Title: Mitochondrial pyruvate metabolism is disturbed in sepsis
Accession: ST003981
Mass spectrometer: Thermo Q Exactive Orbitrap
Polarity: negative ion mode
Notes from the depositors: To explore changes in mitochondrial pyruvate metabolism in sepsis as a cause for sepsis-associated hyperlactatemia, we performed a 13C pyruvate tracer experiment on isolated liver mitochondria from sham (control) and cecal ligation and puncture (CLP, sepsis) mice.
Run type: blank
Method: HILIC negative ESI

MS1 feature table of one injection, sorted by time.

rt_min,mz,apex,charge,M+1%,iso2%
2.38,165.056,1.8e7,-,-,-
2.38,108.022,4.3e6,-,-,-
2.39,177.968,4.7e6,-,-,-
2.43,220.960,3.8e6,-,-,-
2.46,122.037,2.0e6,-,-,-
2.49,169.051,1.8e6,-,-,-
2.58,151.040,2.1e7,-,-,-
2.67,238.869,1.3e6,-,-,-
2.71,169.051,1.7e6,-,-,-
2.74,237.871,1.3e6,-,-,-
2.78,87.045,1.9e7,-,-,-
2.80,169.051,1.4e6,-,-,-
2.83,169.051,1.6e6,-,-,-
2.97,240.870,1.9e6,-,-,-
3.02,151.040,1.7e7,-,-,-
3.22,263.006,2.0e6,-,-,-
3.48,87.045,2.0e7,-,-,-
3.57,87.045,2.0e7,-,-,-
3.69,87.045,2.1e7,-,-,-
3.74,87.045,2.0e7,-,-,-
3.78,87.045,2.0e7,-,-,-
4.52,123.045,2.2e7,-,-,-
4.57,123.045,2.1e7,-,-,-
4.66,87.045,2.3e7,-,-,-
4.69,87.045,2.1e7,-,-,-
4.75,123.045,1.6e7,-,-,-
4.78,87.045,2.2e7,-,-,-
4.93,116.929,2.0e7,-,-,-
4.95,116.929,1.6e7,-,-,-
5.03,194.906,1.3e6,-,-,-
5.21,87.045,2.3e7,-,-,-
5.22,116.929,1.7e7,-,-,-
5.29,116.929,1.7e7,-,-,-
5.31,87.045,2.2e7,-,-,-
5.35,116.929,1.7e7,-,-,-
5.43,99.009,1.3e6,-,-,-
5.47,109.030,1.8e7,-,-,-
5.52,87.045,2.4e7,-,-,-
5.52,116.929,1.7e7,-,-,-
5.59,123.045,1.4e7,-,-,-
